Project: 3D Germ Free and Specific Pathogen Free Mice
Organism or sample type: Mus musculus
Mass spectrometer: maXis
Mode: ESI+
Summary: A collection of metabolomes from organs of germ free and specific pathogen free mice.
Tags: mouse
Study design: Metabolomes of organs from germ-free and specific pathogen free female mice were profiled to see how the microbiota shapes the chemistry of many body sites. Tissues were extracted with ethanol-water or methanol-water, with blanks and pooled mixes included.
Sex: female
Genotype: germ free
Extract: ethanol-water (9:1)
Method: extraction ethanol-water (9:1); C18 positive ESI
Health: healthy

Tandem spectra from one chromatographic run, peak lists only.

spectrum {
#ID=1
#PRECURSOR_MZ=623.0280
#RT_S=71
mass/charge  Abund
540.0089  100
250.9206  85
456.9706  84
246.9345  77
617.9157  72
135.0122  69
459.0253  69
437.7410  62
316.9543  57
291.9475  56
438.7605  55
502.8466  55
352.9390  52
269.9334  51
456.8813  50
475.9888  49
477.9992  49
619.3693  49
416.9416  48
174.0518  47
558.0079  47
413.9717  44
429.7263  43
542.0228  43
354.9360  42
518.9130  42
529.9381  38
260.7509  37
520.0093  37
516.6830  36
459.6856  30
479.3035  30
551.6308  29
512.7729  28
545.0026  28
}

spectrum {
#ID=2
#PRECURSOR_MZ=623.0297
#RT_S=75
mass/charge  Abund
316.8237  100
557.9615  96
288.8363  82
316.9016  76
349.9582  76
159.9904  75
455.9815  72
115.0386  69
450.8134  69
162.0511  67
289.9488  65
478.0124  64
540.0114  64
374.0119  61
343.8641  58
538.6226  53
448.7688  51
501.7913  51
185.0456  50
352.9543  46
475.9763  43
527.7947  42
347.2007  40
558.0151  40
438.2573  38
576.7391  36
460.7010  35
}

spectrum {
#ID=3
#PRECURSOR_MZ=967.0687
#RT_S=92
mass/charge  Abund
922.0078  100
923.0068  29
532.8300  11
605.9037  10
774.5804  10
690.6227  10
847.7650  9
923.1047  9
705.1582  9
836.8901  9
922.1748  9
452.7443  8
807.7797  8
819.9323  8
137.0710  8
514.7198  7
832.5254  7
715.7389  7
921.4808  7
922.8389  7
630.7805  6
672.6457  6
746.6171  6
634.7557  6
185.0402  6
652.7202  6
703.6440  5
841.4968  5
924.0203  5
925.7639  5
923.4146  4
}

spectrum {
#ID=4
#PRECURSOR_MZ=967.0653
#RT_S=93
mass/charge  Abund
922.0109  100
923.0170  23
924.0109  13
922.8511  12
840.5112  11
716.6380  11
922.1387  10
837.6149  10
404.4024  9
928.8451  9
799.6592  8
484.7638  7
807.5708  7
836.8269  7
728.6987  7
913.1245  7
922.3500  7
889.6646  6
556.9713  6
658.7623  6
698.9854  5
876.8214  5
909.1343  5
923.9626  5
831.7284  5
649.9503  5
791.5292  5
}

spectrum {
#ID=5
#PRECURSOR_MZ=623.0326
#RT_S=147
mass/charge  Abund
477.9910  100
558.0193  75
442.7714  62
354.9438  57
166.9381  53
290.9244  53
494.0202  49
298.8950  47
393.9456  47
461.7725  45
202.9624  44
134.1568  43
373.9580  42
475.9719  40
623.0275  40
380.8278  39
543.3569  37
312.9648  36
524.8031  36
387.0558  35
355.0674  34
307.9528  33
343.2819  33
446.7876  33
446.9472  31
547.1027  30
436.2787  28
541.0120  28
393.9811  27
461.2003  26
619.3105  25
545.7784  23
}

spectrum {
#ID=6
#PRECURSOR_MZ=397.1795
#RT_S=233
mass/charge  Abund
234.1489  100
216.1391  43
235.1529  29
176.1090  20
206.1561  20
177.1111  18
192.1403  17
280.8654  15
153.0428  14
164.0996  14
163.1062  13
161.0784  12
129.0560  12
172.9053  12
204.1033  12
178.0875  12
274.9626  11
186.9352  11
201.1147  11
192.1043  10
228.9125  10
303.9892  10
142.0515  10
219.0925  10
191.1440  9
331.2251  9
188.1057  9
307.0188  9
223.1508  9
127.0407  9
146.0595  9
320.8916  9
148.0778  8
156.0898  8
147.0677  8
193.1388  8
}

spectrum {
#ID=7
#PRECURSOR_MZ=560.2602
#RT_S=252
mass/charge  Abund
560.2619  100
136.0861  15
558.2513  15
165.0915  12
180.8996  12
295.1472  12
214.9984  12
225.1058  11
374.9427  11
384.0347  11
309.1014  11
478.8210  11
522.3105  11
127.0720  11
137.0757  11
429.0758  10
526.2840  10
193.0448  10
498.1909  9
501.3371  9
297.2340  8
463.2601  8
319.2413  8
227.0605  8
398.1348  8
451.4931  8
523.2422  8
443.1855  8
451.0581  8
459.2003  8
253.1297  8
466.9426  7
323.0814  7
329.1660  7
276.1744  7
345.7391  7
}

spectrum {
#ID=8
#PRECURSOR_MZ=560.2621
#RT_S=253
mass/charge  Abund
560.2612  100
558.2441  11
139.1172  11
463.2748  10
188.0701  10
213.1690  10
242.1942  10
309.1189  10
517.7322  10
148.0093  9
275.1316  9
255.1261  9
219.0717  9
211.1452  9
534.2090  9
370.2348  8
344.2106  8
156.0375  8
521.1708  8
514.4898  8
136.0791  8
287.1361  8
387.2356  8
327.1782  8
337.2720  8
343.2193  8
432.0869  8
460.5004  8
374.1233  7
282.0224  7
426.3010  7
324.1542  7
416.9095  7
336.2142  7
166.9792  7
204.1450  7
}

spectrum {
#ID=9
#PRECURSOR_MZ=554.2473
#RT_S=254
mass/charge  Abund
554.2466  100
481.2604  24
536.2358  23
537.2606  17
254.9644  16
538.2326  16
163.0370  15
500.2183  15
148.0070  14
545.2521  14
441.0334  14
506.1381  13
526.2344  13
197.1373  13
456.3087  12
238.9387  12
502.2566  12
131.0895  12
545.7510  12
84.0825  12
107.0923  12
126.0252  12
184.0790  11
85.0897  11
429.2698  10
400.8090  10
534.3319  10
552.2576  10
231.0982  10
284.0392  10
393.2361  10
414.2232  10
369.1764  10
428.2408  10
482.2377  10
500.3322  10
}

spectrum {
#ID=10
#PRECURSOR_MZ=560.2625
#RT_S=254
mass/charge  Abund
560.2612  100
558.2421  15
221.0949  13
183.1498  13
130.0583  13
297.2068  12
531.3402  12
187.1092  11
110.0706  11
156.0352  11
224.1110  11
173.1264  10
412.2796  10
397.2552  10
425.0751  10
161.0608  9
136.1279  9
143.0932  9
359.2488  9
514.2919  9
134.9708  9
199.1519  9
391.0789  9
222.1187  9
340.1552  9
355.2640  9
534.2079  9
394.0485  9
513.2691  9
538.7891  8
431.0178  8
518.2168  8
337.2468  8
412.2069  8
129.1080  8
239.1261  8
}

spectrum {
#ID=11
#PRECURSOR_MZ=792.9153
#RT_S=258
mass/charge  Abund
480.2771  100
538.2762  84
481.2866  73
462.2680  31
373.2586  27
728.6285  24
482.2691  21
518.2950  20
463.2732  20
554.2299  20
399.0912  20
316.1446  19
553.2383  18
324.1649  18
480.3246  17
700.3310  17
760.6246  17
540.2779  17
516.3055  16
758.3841  16
321.1121  16
332.0900  16
450.2816  16
480.8369  15
262.0495  15
475.8113  15
498.2910  15
502.2587  15
556.2441  15
186.0935  14
499.2953  14
327.6889  14
319.2412  13
480.9005  13
538.3456  13
561.2671  13
}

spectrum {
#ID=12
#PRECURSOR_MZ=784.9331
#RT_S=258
mass/charge  Abund
480.2753  100
538.2833  75
481.2820  38
462.2683  29
539.2786  26
482.2790  20
516.3004  19
498.2855  18
126.0277  18
499.2969  17
478.2643  14
520.2740  12
535.3182  11
698.4437  11
529.3894  11
510.2826  11
371.0728  10
120.0791  9
571.2050  9
371.2260  9
478.0991  9
458.2210  9
529.3437  9
463.2643  9
522.2968  9
536.2593  9
433.7867  8
537.3221  8
519.3073  8
329.0289  8
554.2411  7
355.2574  7
373.2663  7
503.2685  7
517.2906  7
540.3000  7
}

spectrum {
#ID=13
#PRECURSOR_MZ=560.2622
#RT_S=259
mass/charge  Abund
560.2626  100
552.1990  22
502.2007  21
200.0643  20
355.2695  20
356.2671  19
536.2233  18
133.1066  18
228.1640  17
180.0316  17
283.1316  17
302.2065  17
384.1943  17
556.9333  17
544.2141  16
105.0756  16
147.1182  16
334.2124  16
319.2447  16
126.0259  15
200.1543  15
460.7177  15
233.1269  15
551.1969  15
500.2247  15
301.1190  14
302.1374  14
174.1384  14
397.2427  14
472.2018  14
475.3646  14
339.2497  13
375.2389  13
390.9368  13
518.2230  13
462.2691  13
}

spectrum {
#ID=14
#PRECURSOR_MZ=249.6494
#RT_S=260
mass/charge  Abund
126.0249  100
159.1159  25
171.1245  25
145.1049  22
105.0736  20
106.0744  15
125.1056  15
232.1811  15
121.1029  14
124.0895  14
108.0179  13
175.1078  13
93.0759  12
95.0936  12
223.1508  12
134.1131  12
215.1384  12
128.0193  12
239.1752  12
135.1136  11
81.0751  11
116.0642  11
160.1247  11
186.1505  11
213.1749  11
107.0893  11
133.0979  11
226.1659  11
161.0986  10
91.0618  10
150.1621  10
157.1002  10
187.1482  10
207.1409  10
147.1207  10
149.0971  10
}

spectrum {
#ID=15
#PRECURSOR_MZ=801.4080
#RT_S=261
mass/charge  Abund
480.2793  100
481.2811  45
462.2628  23
498.2869  22
538.2831  16
482.2818  13
518.1890  13
328.2291  11
337.2534  11
185.1322  11
305.2276  10
107.1292  10
126.0278  9
464.2577  9
763.1545  9
394.2022  9
505.0204  8
215.9760  8
481.3546  8
509.2910  8
516.1911  8
499.2894  8
478.5124  8
521.1937  8
535.1896  8
539.2975  8
756.8962  8
574.2308  7
463.2643  7
515.3038  7
517.2973  7
539.6381  7
791.6076  7
165.1248  7
462.2041  7
541.2786  7
}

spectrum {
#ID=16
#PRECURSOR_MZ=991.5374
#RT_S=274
mass/charge  Abund
496.2727  100
498.2834  26
479.2586  16
497.2747  15
462.2671  13
560.2698  11
478.2577  9
475.1573  9
497.4151  9
848.7208  8
868.5328  8
275.0889  8
414.6845  8
499.2897  8
652.7459  8
734.0911  8
198.1377  7
285.1021  7
355.2625  7
540.2157  7
587.2896  7
666.2224  7
718.7153  7
500.7012  7
501.5467  7
538.2916  7
629.1494  7
838.2080  7
499.4744  7
835.8328  7
338.1856  6
463.2520  6
350.0811  6
497.7433  6
448.2597  6
774.1716  6
}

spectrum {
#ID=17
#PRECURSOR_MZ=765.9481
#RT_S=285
mass/charge  Abund
462.2685  100
480.2762  56
516.2952  46
498.2868  43
464.2752  39
463.2699  32
481.2886  16
482.2834  14
517.3038  14
337.2555  13
499.2956  11
277.1961  8
424.3906  8
425.8742  8
465.2595  8
241.1991  8
539.2984  8
430.2914  7
500.2863  7
456.4187  7
352.1609  7
571.2574  7
175.0946  7
420.1424  7
496.2754  7
480.0876  7
483.2986  7
700.3785  7
259.0911  6
362.6776  6
231.1524  6
764.3463  6
461.8578  6
497.2551  6
466.2685  6
517.1308  5
}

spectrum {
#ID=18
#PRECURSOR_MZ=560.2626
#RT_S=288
mass/charge  Abund
560.2611  100
211.1481  21
554.2523  14
281.0386  14
462.2577  14
254.2950  11
293.2312  11
227.1385  10
126.0211  10
113.0708  9
212.0735  9
277.0705  9
462.6743  9
464.2791  9
558.2246  9
189.1184  9
248.0982  9
485.2585  9
297.1347  8
103.0420  8
462.3195  8
469.4503  8
147.1183  8
228.0291  8
434.1390  8
254.1366  8
280.1196  8
393.2595  8
256.1814  8
338.2513  7
446.2122  7
496.1699  7
498.2975  7
522.4016  7
337.2478  7
296.0359  7
}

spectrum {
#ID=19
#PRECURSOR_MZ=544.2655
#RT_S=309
mass/charge  Abund
544.2632  100
251.0149  20
542.2465  18
318.0734  16
339.2603  16
377.6529  15
395.1887  15
520.2311  13
281.1480  13
488.2777  13
443.3020  13
438.6768  13
525.3077  12
383.0298  12
464.2760  11
293.0979  11
395.4812  11
154.0868  10
265.1732  10
88.0446  10
240.8407  10
294.2254  10
471.3119  10
109.1007  10
213.1135  10
305.2235  10
413.1508  10
268.1823  10
112.9945  9
175.1522  9
183.1170  9
209.1364  9
395.3349  9
369.1945  9
417.0671  9
352.9350  9
}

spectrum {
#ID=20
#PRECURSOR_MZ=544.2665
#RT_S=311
mass/charge  Abund
544.2644  100
217.1017  14
491.1606  14
411.3226  12
147.1156  12
438.0110  11
267.2327  11
107.0941  11
198.1401  10
542.2612  10
409.3053  10
537.8146  10
542.3297  10
95.0903  10
287.1963  10
391.1999  10
443.3105  10
281.2247  10
325.7196  10
223.1533  9
302.1371  9
326.2508  9
466.1219  9
300.0986  9
145.1070  9
163.1458  9
126.0253  8
148.0502  8
149.1332  8
426.3045  8
505.2428  8
503.0915  8
249.0410  8
267.1255  8
184.1002  7
204.0623  7
}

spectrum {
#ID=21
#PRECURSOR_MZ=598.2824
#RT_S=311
mass/charge  Abund
538.2527  100
464.2828  95
465.2884  50
540.2487  42
208.0627  41
556.2399  28
201.1621  24
518.1855  23
340.2753  22
556.2307  22
382.2002  21
539.2565  18
540.2145  18
528.2231  18
339.3007  16
558.2245  16
542.2261  15
389.2444  15
244.1746  15
536.2392  15
299.1389  14
550.3707  14
175.1101  14
417.2742  14
529.2333  14
544.2637  14
311.2365  14
446.1274  14
474.1904  14
467.2798  14
522.2371  14
295.1468  13
309.2094  13
423.2318  13
520.3627  13
555.2125  13
}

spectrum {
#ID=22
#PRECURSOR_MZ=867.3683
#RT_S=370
mass/charge  Abund
453.1676  100
454.1734  22
437.1909  16
455.1719  9
356.8415  5
}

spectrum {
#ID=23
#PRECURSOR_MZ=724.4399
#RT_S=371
mass/charge  Abund
437.1922  100
438.1958  38
439.1892  12
453.9084  11
499.2167  10
480.7807  10
270.0090  9
306.8482  9
377.0475  9
135.0932  9
277.0375  9
397.2234  9
646.1957  9
320.9166  9
184.0898  9
273.1439  9
309.2031  8
368.0886  8
435.2540  8
506.1022  8
551.1493  8
107.0614  8
439.0069  8
289.0155  7
307.2627  7
442.8386  7
217.2428  7
360.8292  7
449.2281  7
289.1169  7
410.9204  7
502.2681  7
436.0423  7
612.8278  7
119.0924  7
233.0817  7
}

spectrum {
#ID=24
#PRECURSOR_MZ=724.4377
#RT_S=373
mass/charge  Abund
437.1916  100
438.1902  20
365.1690  18
490.2014  18
373.0859  17
115.0407  16
104.1100  15
114.9533  15
484.7680  15
607.1863  15
274.9107  14
329.2237  14
494.7715  14
343.7240  14
246.1232  14
337.9550  13
253.1392  13
462.9607  13
437.2910  13
524.7119  13
599.0582  13
230.1260  12
380.8044  12
386.7742  12
422.6601  12
567.0273  12
310.1963  12
516.9726  12
460.5515  12
284.8972  11
419.1977  11
146.0954  11
450.1762  11
510.7453  11
120.0857  11
432.9881  11
}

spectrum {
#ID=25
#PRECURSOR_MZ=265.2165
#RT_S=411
mass/charge  Abund
98.9894  100
107.0944  16
95.0906  15
117.0041  15
157.0026  13
235.1134  13
234.9915  12
138.9275  11
223.1005  11
118.9212  11
141.0725  11
164.8364  10
157.1446  9
163.1107  9
263.1547  9
136.9339  8
207.1382  7
123.0797  7
}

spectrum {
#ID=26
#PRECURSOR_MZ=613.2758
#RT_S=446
mass/charge  Abund
335.1244  100
301.1378  29
336.1289  28
335.2572  21
337.2495  18
335.2203  18
333.2398  17
336.2560  17
335.1750  13
137.0665  12
80.0582  11
102.0718  11
184.0763  11
337.2739  11
185.0782  10
209.0823  10
225.1865  10
309.1995  10
611.3524  10
311.1004  10
320.2367  10
419.2142  10
439.2817  10
338.1286  9
88.0486  9
319.2202  9
400.8248  9
194.8137  9
370.8817  9
294.2158  9
313.7214  9
397.1362  9
358.0930  8
359.1093  8
323.2496  8
375.0930  8
}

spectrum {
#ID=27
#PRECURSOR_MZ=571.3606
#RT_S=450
mass/charge  Abund
149.0265  100
301.1418  76
205.0900  27
302.1461  25
293.2082  24
295.1852  21
279.1631  16
293.2511  15
297.0255  14
135.9055  13
465.2310  13
233.0697  12
294.2055  12
236.1204  12
438.3535  12
367.1971  12
295.1135  11
569.2997  11
291.2290  11
164.9360  10
207.0982  10
261.1144  10
150.0283  10
181.0844  10
227.1987  10
111.8420  10
294.2365  10
309.0670  10
203.0448  10
183.0882  9
455.0657  9
244.0759  9
359.9917  9
291.1913  9
383.1944  9
160.9852  9
}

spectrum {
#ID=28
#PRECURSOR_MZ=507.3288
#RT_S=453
mass/charge  Abund
507.3269  100
237.0436  19
86.1140  15
149.0002  15
247.0818  14
250.1188  14
267.1164  14
201.1709  14
162.1094  12
230.0980  12
162.9964  12
64.9725  12
297.2343  12
291.1859  11
413.1115  11
204.9184  11
340.2249  11
370.8589  11
175.0317  10
248.0858  10
435.2210  10
160.9297  10
228.2364  10
423.2943  10
131.0600  10
361.0521  10
189.1896  10
301.1367  9
364.9226  9
493.2346  9
155.0703  9
307.9880  9
220.1767  9
275.1220  9
425.6532  8
203.0730  8
}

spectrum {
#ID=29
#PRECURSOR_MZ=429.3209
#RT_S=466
mass/charge  Abund
429.3201  100
165.0923  32
324.3308  18
142.9416  8
192.1488  8
223.0177  7
243.1238  7
121.1120  7
151.0724  7
148.0581  7
338.1607  7
137.0993  6
237.1665  6
164.8010  6
166.0917  6
303.0790  6
233.0670  6
257.9892  6
362.2284  6
283.2597  6
371.2195  6
95.0907  5
148.0895  5
365.4512  5
325.3236  5
386.2048  5
253.1305  5
413.2779  5
178.8686  5
241.0701  5
133.1025  5
169.0460  5
266.1496  5
332.2250  5
353.1457  5
174.9899  5
}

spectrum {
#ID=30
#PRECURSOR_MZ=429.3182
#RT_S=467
mass/charge  Abund
165.0920  100
429.3185  96
324.3288  30
116.0900  20
81.0770  16
206.1231  16
130.1015  16
386.1731  16
95.0519  14
145.1098  14
149.0779  13
119.0904  13
393.3073  12
166.0919  12
294.1752  12
427.2585  12
169.1647  12
172.9578  12
263.1226  12
315.1834  11
331.2037  11
137.1387  11
325.3296  11
365.2380  11
135.0818  10
313.1974  10
330.2169  10
159.1193  10
203.0760  10
318.3049  10
163.0803  9
331.3050  9
303.2759  9
364.1486  9
83.8767  9
239.0737  9
}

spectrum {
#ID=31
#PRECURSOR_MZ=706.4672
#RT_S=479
mass/charge  Abund
184.0746  100
361.3011  16
305.2762  16
521.1211  15
597.3033  14
185.9038  14
265.1252  14
133.0917  13
180.9157  13
185.0871  13
427.1675  13
364.2467  12
382.8710  12
672.4241  12
448.8909  12
479.1823  12
164.1094  12
164.9178  12
409.2135  12
219.0306  11
333.2721  11
261.0338  11
191.0257  11
247.2102  11
395.0433  11
398.2381  11
524.7291  11
142.9499  11
291.2263  11
425.2164  11
451.0710  11
346.2051  10
365.8076  10
453.0659  10
319.2228  10
363.2989  10
}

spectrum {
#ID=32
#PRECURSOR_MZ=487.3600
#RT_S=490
mass/charge  Abund
487.3602  100
349.2823  15
207.0754  14
239.0188  13
203.0449  13
277.1570  13
89.0700  13
181.0202  13
449.3340  13
249.1266  12
458.0390  12
97.0682  11
93.9948  11
154.1737  11
425.1944  11
119.0513  9
149.0016  9
230.9715  9
263.1613  9
370.1896  9
441.2259  9
351.3471  9
372.1925  9
406.4042  8
485.2461  8
371.1234  8
375.2935  8
402.1476  8
463.2781  7
399.1794  7
236.9397  6
268.9879  6
282.2800  6
427.2134  6
331.1350  6
315.1511  6
}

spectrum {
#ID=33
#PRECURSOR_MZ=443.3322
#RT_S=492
mass/charge  Abund
443.3347  100
139.9391  17
387.2908  16
324.9029  16
107.0923  15
141.0771  14
193.0118  13
209.1542  13
246.9881  13
95.1254  12
253.1964  12
191.1825  11
244.0727  11
167.0924  11
225.0732  11
241.9284  11
249.0448  11
441.3591  11
59.0118  10
138.9744  10
165.1325  10
123.0863  9
335.1911  9
142.9485  9
164.9230  9
331.2034  9
150.0696  9
255.1327  9
273.1144  9
325.2685  9
336.2984  9
157.0822  9
373.2552  9
399.2902  9
304.1729  8
403.2602  8
}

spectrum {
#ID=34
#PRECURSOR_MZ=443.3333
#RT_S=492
mass/charge  Abund
443.3331  100
181.0948  12
260.1737  9
297.1757  9
126.0054  9
190.1037  9
245.0610  9
81.0751  8
123.0862  8
122.0805  8
262.9062  8
301.2882  8
249.1763  8
434.3666  7
284.8770  7
413.3939  7
229.0868  7
323.2315  7
185.1538  7
95.0905  6
145.0569  6
201.0215  6
286.2240  6
292.2312  6
441.2772  6
321.1300  6
137.1013  6
180.9022  6
404.0226  6
215.1296  6
423.8747  6
151.0939  6
271.2448  6
301.1349  6
329.2020  6
164.9281  6
}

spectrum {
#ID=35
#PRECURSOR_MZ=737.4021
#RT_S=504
mass/charge  Abund
391.1881  100
392.1967  51
369.2000  33
365.1583  16
394.1848  16
283.1422  15
391.2787  15
333.1202  14
399.2905  14
121.0725  14
217.0321  12
260.8190  12
337.1960  12
405.2388  12
150.9805  12
267.1620  12
237.1172  11
392.2843  11
413.0633  11
255.0789  11
286.9278  11
690.4723  11
275.1518  11
386.1692  11
177.9153  11
238.0609  11
466.3551  11
688.3324  11
721.6392  11
346.1797  10
429.2578  10
649.1912  10
340.1628  10
541.3209  10
571.0303  10
184.0738  10
}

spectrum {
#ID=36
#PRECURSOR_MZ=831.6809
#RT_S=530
mass/charge  Abund
184.0743  100
185.0772  19
284.8907  17
687.6443  15
356.0721  14
111.0864  14
143.9817  13
263.1320  13
304.8458  13
382.1247  13
689.6289  12
690.7067  12
691.6317  12
125.0234  12
140.0685  12
395.3200  12
429.2079  11
184.0991  11
104.1185  11
423.8014  11
389.1472  11
307.1094  11
339.2941  10
829.5242  10
575.4988  10
813.2356  10
193.1140  10
287.8340  10
386.2704  10
782.5512  10
184.2327  10
254.9168  10
308.2879  10
355.0714  10
428.1296  10
431.0961  10
}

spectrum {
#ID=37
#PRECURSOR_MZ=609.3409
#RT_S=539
mass/charge  Abund
609.3383  100
301.1406  18
283.3264  14
89.0644  12
230.0481  12
169.0925  12
409.2144  11
190.0932  11
125.0770  11
312.9690  11
583.9520  11
387.1935  11
108.0574  10
605.3132  10
228.1106  10
311.1395  10
162.0185  10
322.0397  10
334.2097  10
355.0776  10
361.1243  10
177.1262  9
230.0903  9
238.8683  9
471.3137  9
425.3872  9
514.0988  9
255.2283  9
137.1016  9
199.1326  9
325.3120  9
347.2533  9
456.9423  9
155.1230  8
253.1398  8
325.1507  8
}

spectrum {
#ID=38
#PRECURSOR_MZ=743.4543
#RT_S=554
mass/charge  Abund
383.2226  100
384.2231  23
265.1673  11
177.1179  11
741.4824  11
147.0556  11
389.2568  10
321.1836  9
458.3149  9
357.2771  9
125.0101  9
741.4391  9
154.9668  9
523.6017  9
214.1046  9
164.0068  8
205.0378  8
604.5421  8
415.3120  8
358.0365  8
381.3051  8
444.0440  8
570.2698  8
403.3185  8
404.7463  8
175.1236  8
180.1171  8
402.2188  8
305.2241  7
514.0257  7
329.1409  7
385.2720  7
421.2802  7
352.0326  7
363.2080  7
386.3054  7
}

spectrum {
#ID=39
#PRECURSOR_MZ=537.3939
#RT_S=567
mass/charge  Abund
537.3942  100
201.1290  22
124.0896  19
123.0842  16
411.3280  16
213.0533  14
302.8296  13
501.2846  13
241.1471  13
119.0991  13
247.1695  12
475.4135  12
131.0874  12
493.3529  12
463.1369  12
176.0774  11
335.2314  11
211.0589  11
209.0897  11
289.8579  11
373.1212  11
236.1388  11
373.0751  11
327.1896  10
424.3381  10
489.3533  10
364.7103  10
482.2076  10
415.3126  10
197.8554  10
315.0862  10
164.9310  10
365.0748  10
406.3441  10
178.9881  9
315.1882  9
}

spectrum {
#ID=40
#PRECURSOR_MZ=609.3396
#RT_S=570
mass/charge  Abund
609.3389  100
111.1199  20
306.2564  15
282.9814  14
355.1224  13
321.1444  13
329.2815  12
425.2921  12
245.0798  12
173.1328  12
517.2396  12
266.1425  12
348.2127  12
601.7325  12
223.1270  12
251.1319  12
456.2363  12
473.3519  11
529.5087  11
151.1698  11
325.1644  11
353.2607  11
303.1371  11
195.1246  11
241.0850  11
369.3023  11
486.1960  11
607.7059  11
150.0695  11
332.1228  11
282.8176  10
365.1654  10
475.2914  10
197.1372  10
221.1332  10
275.1548  10
}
